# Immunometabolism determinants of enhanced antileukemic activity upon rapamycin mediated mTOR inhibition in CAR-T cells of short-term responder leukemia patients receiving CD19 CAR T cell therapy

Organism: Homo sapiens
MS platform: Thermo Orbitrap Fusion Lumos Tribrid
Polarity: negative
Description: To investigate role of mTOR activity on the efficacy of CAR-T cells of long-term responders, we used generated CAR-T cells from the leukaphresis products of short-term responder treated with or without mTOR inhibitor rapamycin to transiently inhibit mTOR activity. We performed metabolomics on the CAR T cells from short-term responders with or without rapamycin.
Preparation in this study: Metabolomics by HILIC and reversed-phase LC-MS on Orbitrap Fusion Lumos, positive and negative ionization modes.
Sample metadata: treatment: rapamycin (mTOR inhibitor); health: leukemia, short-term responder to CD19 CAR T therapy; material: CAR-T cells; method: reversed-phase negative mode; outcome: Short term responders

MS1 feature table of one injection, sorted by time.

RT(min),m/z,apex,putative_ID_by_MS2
13.22,337.010,1.1e6,
13.22,298.994,8.6e5,
13.23,357.016,8.6e5,
13.23,411.008,7.7e5,
13.23,302.988,7.4e5,
13.25,309.171,1.5e6,
13.25,365.004,8.4e5,
13.26,204.989,7.3e5,
13.27,116.929,7.7e6,
13.27,395.244,9.8e5,
13.30,285.207,1.0e6,C16H29O4-
13.31,397.011,8.8e5,
13.31,350.989,7.2e5,
13.32,375.007,9.4e5,
13.32,370.995,9.3e5,
13.33,308.998,1.7e6,
13.33,331.002,7.0e5,
13.36,116.928,8.2e6,
13.36,343.000,1.1e6,
13.36,322.994,1.1e6,
13.36,363.007,8.5e5,
13.36,344.998,7.4e5,
13.36,297.153,7.2e5,
13.37,239.129,2.0e6,C13H19O4-
13.37,195.139,1.0e6,
13.37,399.026,7.0e5,
13.39,334.995,8.7e5,
13.44,355.000,1.2e6,
13.44,395.014,7.6e5,
13.44,377.004,7.5e5,
13.45,431.184,8.5e6,
13.45,313.239,1.4e6,
13.45,415.002,9.3e5,
13.45,421.156,9.1e5,
13.45,449.024,7.7e5,
13.45,387.007,7.3e5,
13.45,396.992,7.1e5,
13.46,116.929,8.1e6,
13.46,417.017,9.3e5,
13.46,475.021,7.6e5,
13.46,394.995,7.5e5,
13.48,285.207,1.8e6,
13.49,293.176,3.0e6,C17H25O4-
13.50,194.082,3.7e6,
13.53,435.008,9.7e5,
13.54,387.026,1.1e6,
13.54,467.014,8.1e5,
13.54,452.998,7.4e5,
13.55,381.017,7.4e5,
13.57,392.998,7.9e5,
13.58,116.929,9.1e6,
13.59,372.991,8.7e5,
13.63,419.014,8.2e5,
13.65,655.148,2.8e6,
13.65,447.008,7.5e5,
13.65,439.020,7.0e5,
13.72,116.929,9.3e6,
13.75,437.005,7.7e5,
13.87,662.332,7.9e5,
13.96,116.929,1.0e7,
14.02,524.278,1.8e6,LPE 22:6; C27H44NO7P [M-H]-
14.07,116.929,1.0e7,
14.07,500.278,5.5e6,
14.10,239.067,8.7e5,C10H11N2O5-
14.12,116.929,1.0e7,
14.20,526.294,1.6e6,LPE 22:5; C27H46NO7P [M-H]-
14.21,116.929,1.0e7,
14.21,233.155,1.6e6,
14.23,286.944,8.3e5,
14.23,288.941,7.6e5,
14.26,116.928,1.0e7,
14.26,221.155,1.7e6,
14.26,327.254,1.0e6,
14.32,116.929,1.0e7,
14.36,528.273,1.1e6,
14.42,116.929,1.0e7,
14.43,805.579,7.5e5,
14.49,372.143,8.5e5,
14.60,804.576,1.6e6,
14.60,830.591,1.2e6,PC 36:2; C44H84NO8P [M+HCOO]-
14.63,116.929,1.1e7,
14.63,528.310,8.5e5,
14.65,250.145,2.6e6,
14.81,818.555,1.3e6,
14.84,249.150,1.2e6,C15H21O3-
14.95,369.301,1.4e6,
15.08,339.290,1.1e6,
15.25,116.928,1.1e7,
15.27,293.179,3.1e6,C14H29O4S-
15.33,116.928,9.8e6,
15.42,223.028,7.2e5,
15.44,116.928,1.2e7,
15.45,182.989,1.2e7,C3HF6O2-
15.45,228.994,3.3e6,C4H3F6O4-
15.45,117.929,1.5e6,
15.45,321.211,1.1e6,C16H33O4S-
15.49,144.923,6.7e6,
15.53,116.928,1.2e7,
15.58,411.348,1.3e6,
15.63,116.929,1.1e7,
15.65,465.431,8.3e5,
15.66,144.923,8.5e6,
15.67,134.895,1.0e6,
15.67,173.046,9.4e5,C7H9O5-
15.69,116.928,1.2e7,
15.69,144.923,7.9e6,
15.75,144.923,8.1e6,
15.76,381.337,1.1e6,
15.76,223.028,9.0e5,
15.76,239.060,7.3e5,
15.80,298.943,1.2e7,
15.80,116.928,1.2e7,
15.80,144.923,8.8e6,
15.84,291.007,9.8e5,
15.89,116.929,1.1e7,
15.95,115.921,7.0e6,
15.99,116.928,1.1e7,
15.99,385.010,8.2e5,
16.00,132.923,4.6e6,
16.01,144.923,1.0e7,
16.01,100.934,9.1e6,
16.01,115.921,8.0e6,
16.01,145.924,1.3e6,
16.01,101.934,9.8e5,
16.02,273.017,7.4e5,
16.02,116.928,1.1e7,
16.02,241.010,8.5e5,
16.05,383.014,1.1e6,
16.07,326.989,1.1e6,
16.11,116.929,1.0e7,
16.11,405.017,1.9e6,
16.11,419.033,9.1e5,
16.12,259.001,9.5e5,
16.13,451.039,7.2e5,
16.18,373.010,1.9e6,
16.24,116.929,7.7e6,
16.29,453.395,9.5e5,
16.33,391.001,2.2e6,
16.37,351.008,1.2e6,
16.50,413.005,9.1e5,
16.50,350.989,7.8e5,
16.50,430.996,7.6e5,
16.50,358.995,2.0e6,
16.50,386.989,1.2e6,
16.51,423.384,1.2e6,
16.53,403.021,9.5e5,
16.55,377.004,7.1e5,
16.56,370.995,7.9e5,
16.57,371.014,1.1e6,
16.57,495.008,7.5e5,
16.58,325.184,3.0e6,C18H29O3S-
16.58,423.008,2.4e6,
16.58,356.998,2.0e6,
16.58,401.005,1.7e6,
16.58,418.996,1.7e6,
16.58,339.200,1.6e6,
16.58,433.012,1.5e6,
16.58,469.029,1.4e6,
16.58,389.005,1.4e6,
16.58,421.012,1.4e6,
16.58,339.007,1.3e6,
16.58,367.002,1.1e6,
16.58,399.008,1.0e6,
16.58,415.021,1.0e6,
16.58,439.002,9.9e5,
16.58,481.012,9.9e5,
16.58,324.992,9.7e5,
16.58,447.027,9.5e5,
16.58,499.003,8.6e5,
16.58,286.993,8.5e5,
16.58,302.988,7.6e5,
16.58,286.976,7.2e5,
16.59,368.999,1.5e6,
16.59,307.000,1.1e6,
16.59,376.985,1.0e6,
16.59,449.006,1.0e6,
16.59,355.000,9.2e5,
16.59,537.017,8.2e5,
16.59,463.022,8.1e5,
16.59,485.024,8.0e5,
16.59,380.998,7.9e5,
16.60,453.018,9.7e5,
16.60,322.994,9.5e5,
16.60,431.015,9.4e5,
16.60,403.002,9.3e5,
16.60,384.993,8.7e5,
16.60,415.002,8.2e5,
16.60,365.004,7.7e5,
16.60,374.989,7.7e5,
16.60,352.986,7.0e5,
16.61,334.995,8.7e5,
16.61,344.997,7.7e5,
16.61,463.002,7.6e5,
16.61,445.012,7.3e5,
16.62,311.169,2.9e6,C17H27O3S-
16.63,417.000,9.7e5,
16.63,428.999,7.8e5,
16.63,382.995,7.7e5,
16.63,466.996,7.5e5,
16.64,265.148,2.8e6,C12H26O4S [M-H]-
16.64,471.009,9.0e5,
16.64,503.015,7.9e5,
16.64,479.034,7.7e5,
16.64,435.027,7.4e5,
16.65,501.036,8.6e5,
16.65,443.015,7.1e5,
16.65,451.002,1.5e6,
16.65,461.006,8.1e5,
16.65,500.999,7.3e5,
16.66,569.024,7.0e5,
16.69,465.018,1.6e6,
16.69,437.023,1.5e6,
16.69,547.021,8.5e5,
16.71,455.014,2.0e6,
16.71,248.960,1.4e6,
16.71,515.014,1.3e6,
16.71,408.992,1.2e6,
16.71,497.024,1.2e6,
16.71,473.005,1.1e6,
16.71,316.948,9.9e5,
16.71,519.027,9.8e5,
16.71,505.011,9.7e5,
16.71,406.996,9.0e5,
16.71,468.993,8.0e5,
16.71,529.030,7.8e5,
16.71,513.018,7.7e5,
16.71,533.005,7.6e5,
16.71,280.984,7.6e5,
16.71,343.000,7.1e5,
16.72,487.020,1.5e6,
16.72,483.008,1.4e6,
16.72,440.999,1.2e6,
16.74,579.027,7.2e5,
16.79,112.986,8.5e6,C2F3O2-
16.80,223.028,7.0e5,
16.88,396.891,7.3e5,
16.90,328.904,1.0e6,
16.91,260.916,9.3e5,
16.92,194.924,1.3e6,
16.92,148.919,8.9e5,
16.93,192.929,3.4e6,
16.93,146.923,2.2e6,
16.93,158.979,2.0e6,
16.93,340.860,1.9e6,
16.93,102.934,8.0e5,
16.93,306.909,7.3e5,
16.94,342.855,1.3e6,
16.95,173.926,9.2e5,
16.97,322.887,1.3e6,
16.98,174.956,7.1e6,
16.98,129.936,7.1e5,
16.98,390.874,7.0e5,
16.99,242.944,1.0e6,
17.02,830.592,9.4e5,C44H84NO8P [M+HCOO]-
17.03,804.576,1.5e6,
17.18,231.932,1.3e6,
17.64,116.929,3.3e6,
17.65,145.931,1.1e6,
17.80,215.868,2.4e6,
17.83,217.865,1.5e6,
17.87,146.966,1.6e6,
17.89,252.916,8.2e5,
17.90,243.899,1.2e6,
17.94,117.929,1.7e6,
17.95,116.929,1.6e7,
17.95,125.873,7.3e5,
17.96,205.840,4.2e6,
17.96,209.834,1.2e6,
17.97,197.808,1.1e7,
17.97,195.811,8.5e6,
17.97,201.802,1.1e6,
17.97,257.819,9.2e5,
17.97,255.822,9.1e5,
17.97,134.895,8.2e5,
17.98,117.929,2.1e6,
17.98,216.854,1.2e6,
17.98,114.934,9.0e5,
17.98,261.851,7.7e5,
17.99,144.924,9.0e5,
18.00,115.921,9.5e5,
18.00,224.827,7.4e5,
18.01,222.830,7.7e5,
18.02,243.899,7.7e5,
18.11,112.986,3.5e6,
18.17,144.992,7.3e5,
18.21,225.897,1.8e6,
18.30,352.854,9.4e5,
